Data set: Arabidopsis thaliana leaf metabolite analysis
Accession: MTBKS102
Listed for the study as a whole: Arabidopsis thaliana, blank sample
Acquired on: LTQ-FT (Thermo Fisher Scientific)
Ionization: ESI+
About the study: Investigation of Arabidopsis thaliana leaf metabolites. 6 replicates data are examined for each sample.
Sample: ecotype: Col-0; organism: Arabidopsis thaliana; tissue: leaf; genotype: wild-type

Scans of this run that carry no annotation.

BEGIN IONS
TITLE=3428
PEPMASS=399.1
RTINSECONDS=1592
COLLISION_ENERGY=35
160.2 14
237.1 100
END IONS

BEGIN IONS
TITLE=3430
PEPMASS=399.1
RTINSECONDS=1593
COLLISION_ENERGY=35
160.1 16
237.1 100
END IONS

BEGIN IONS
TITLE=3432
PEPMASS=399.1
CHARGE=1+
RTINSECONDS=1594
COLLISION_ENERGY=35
160.1 16
237.0 100
END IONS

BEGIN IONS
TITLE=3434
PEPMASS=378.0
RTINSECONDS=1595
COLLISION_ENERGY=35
308.0 6
309.2 21
310.0 100
311.0 10
END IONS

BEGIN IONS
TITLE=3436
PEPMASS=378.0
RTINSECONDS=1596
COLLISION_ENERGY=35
307.9 8
309.1 21
310.0 100
311.1 12
END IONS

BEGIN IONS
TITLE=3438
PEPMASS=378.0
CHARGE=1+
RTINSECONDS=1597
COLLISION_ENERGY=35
308.0 8
309.2 22
310.0 100
311.0 12
END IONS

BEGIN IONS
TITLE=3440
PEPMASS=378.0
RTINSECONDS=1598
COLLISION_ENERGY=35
308.0 6
309.2 22
310.0 100
311.0 11
END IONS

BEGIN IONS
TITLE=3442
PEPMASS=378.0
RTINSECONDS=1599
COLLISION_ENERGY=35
308.0 8
309.2 21
310.0 100
311.1 12
END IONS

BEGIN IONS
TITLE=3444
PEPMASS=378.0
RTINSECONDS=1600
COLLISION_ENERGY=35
307.9 8
309.1 20
310.0 100
310.9 13
END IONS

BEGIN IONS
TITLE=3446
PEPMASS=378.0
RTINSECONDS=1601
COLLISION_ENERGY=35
308.0 9
309.2 23
310.0 100
311.1 13
END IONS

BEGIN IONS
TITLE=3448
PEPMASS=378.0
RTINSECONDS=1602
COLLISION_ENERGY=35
307.9 7
309.3 30
310.0 100
311.0 12
END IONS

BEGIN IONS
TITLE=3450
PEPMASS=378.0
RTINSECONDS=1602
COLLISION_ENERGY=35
307.9 6
309.0 16
310.0 100
311.1 13
END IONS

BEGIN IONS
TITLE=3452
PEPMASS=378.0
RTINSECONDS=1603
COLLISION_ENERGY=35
308.0 7
309.2 23
310.0 100
311.0 14
END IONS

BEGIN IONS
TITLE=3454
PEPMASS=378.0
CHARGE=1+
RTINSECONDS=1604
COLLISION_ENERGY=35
307.9 7
309.0 16
309.9 100
310.9 13
END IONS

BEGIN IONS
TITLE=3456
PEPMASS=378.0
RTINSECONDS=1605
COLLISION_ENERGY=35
308.0 11
309.2 22
310.0 100
311.1 12
END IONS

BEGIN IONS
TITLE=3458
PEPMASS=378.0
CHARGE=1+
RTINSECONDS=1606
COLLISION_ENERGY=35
308.0 7
309.2 21
310.0 100
311.1 12
END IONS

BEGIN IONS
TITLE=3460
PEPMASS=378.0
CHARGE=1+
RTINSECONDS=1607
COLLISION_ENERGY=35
308.0 9
309.2 25
310.0 100
311.0 12
END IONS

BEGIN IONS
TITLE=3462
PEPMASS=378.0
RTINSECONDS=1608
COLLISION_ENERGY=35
308.0 6
309.2 23
310.0 100
311.0 12
END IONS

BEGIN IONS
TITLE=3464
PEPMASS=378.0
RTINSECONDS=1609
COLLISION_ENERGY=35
308.0 6
309.0 15
310.0 100
311.1 10
END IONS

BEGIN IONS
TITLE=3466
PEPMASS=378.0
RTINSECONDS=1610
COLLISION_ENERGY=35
308.1 6
309.2 20
310.0 100
311.1 13
END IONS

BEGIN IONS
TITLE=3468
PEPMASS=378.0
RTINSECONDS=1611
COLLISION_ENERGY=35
307.9 9
309.2 26
310.0 100
311.0 12
END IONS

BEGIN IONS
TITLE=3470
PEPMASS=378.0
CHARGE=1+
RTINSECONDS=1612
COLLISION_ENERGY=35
308.0 9
309.1 23
309.9 100
311.0 13
END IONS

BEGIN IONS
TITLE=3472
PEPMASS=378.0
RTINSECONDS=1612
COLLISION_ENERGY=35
308.0 8
309.1 22
309.9 100
310.9 13
END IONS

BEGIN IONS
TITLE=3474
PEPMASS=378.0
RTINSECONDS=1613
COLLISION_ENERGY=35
308.0 8
309.0 13
309.9 100
310.9 12
END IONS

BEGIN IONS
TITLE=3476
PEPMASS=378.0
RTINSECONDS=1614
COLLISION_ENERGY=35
308.0 8
309.2 21
310.0 100
311.1 13
END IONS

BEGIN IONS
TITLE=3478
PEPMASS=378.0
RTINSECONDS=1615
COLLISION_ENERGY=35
308.0 7
309.0 14
309.9 100
311.0 11
END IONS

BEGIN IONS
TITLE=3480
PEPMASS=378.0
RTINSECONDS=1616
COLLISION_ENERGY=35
307.9 14
309.2 28
310.0 100
311.0 12
END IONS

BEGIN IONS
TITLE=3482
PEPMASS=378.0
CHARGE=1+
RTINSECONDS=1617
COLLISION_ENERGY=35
308.0 8
309.0 15
309.9 100
310.9 13
END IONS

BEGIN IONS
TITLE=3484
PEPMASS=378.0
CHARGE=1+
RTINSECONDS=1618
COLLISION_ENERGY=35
307.9 6
309.2 22
310.0 100
311.0 11
END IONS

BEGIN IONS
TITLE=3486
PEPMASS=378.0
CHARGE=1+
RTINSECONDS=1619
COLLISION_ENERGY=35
308.0 8
309.2 21
310.0 100
311.1 13
END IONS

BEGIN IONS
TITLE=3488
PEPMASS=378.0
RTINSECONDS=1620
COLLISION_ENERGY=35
308.0 12
309.2 22
310.0 100
311.1 11
END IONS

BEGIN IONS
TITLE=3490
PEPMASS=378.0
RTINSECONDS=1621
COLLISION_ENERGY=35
307.9 6
309.0 14
309.9 100
311.0 14
END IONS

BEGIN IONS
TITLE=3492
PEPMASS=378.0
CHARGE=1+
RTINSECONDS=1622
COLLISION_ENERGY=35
308.0 8
309.2 24
310.0 100
311.0 14
END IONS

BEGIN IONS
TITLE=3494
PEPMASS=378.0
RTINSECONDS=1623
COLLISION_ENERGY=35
308.0 8
309.2 26
310.0 100
311.0 16
END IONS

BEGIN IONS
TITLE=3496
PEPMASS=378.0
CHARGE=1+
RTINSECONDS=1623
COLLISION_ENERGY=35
308.0 10
309.2 26
310.0 100
311.0 12
END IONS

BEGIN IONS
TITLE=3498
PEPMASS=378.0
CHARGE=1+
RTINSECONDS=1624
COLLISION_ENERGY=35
307.9 9
309.0 14
309.9 100
311.0 12
END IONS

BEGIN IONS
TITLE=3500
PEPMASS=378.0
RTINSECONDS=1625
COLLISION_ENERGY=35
308.0 9
309.2 22
310.0 100
311.0 14
END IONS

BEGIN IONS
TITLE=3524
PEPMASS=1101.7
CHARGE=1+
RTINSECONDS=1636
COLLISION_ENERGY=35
339.2 5
485.3 13
486.3 9
607.3 10
632.2 5
647.3 21
648.3 9
665.2 100
666.3 23
745.2 4
834.5 5
892.4 16
1043.4 37
1044.5 8
1083.5 23
1084.6 13
END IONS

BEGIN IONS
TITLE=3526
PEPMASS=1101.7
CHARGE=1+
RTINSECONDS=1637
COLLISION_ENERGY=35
339.1 7
485.3 14
486.3 9
607.2 9
632.2 4
647.3 20
648.2 9
665.3 100
666.2 28
745.3 5
859.2 4
891.4 4
892.4 17
988.5 4
1043.4 30
1044.4 8
1083.6 20
1084.6 10
END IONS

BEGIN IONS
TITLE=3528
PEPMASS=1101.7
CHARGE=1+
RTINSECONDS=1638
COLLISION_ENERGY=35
339.2 4
485.2 19
486.2 9
504.2 5
536.4 4
607.3 7
632.3 5
647.3 28
648.3 6
665.3 100
666.3 28
859.4 4
892.3 10
1043.4 36
1044.4 11
1083.6 20
1084.7 13
END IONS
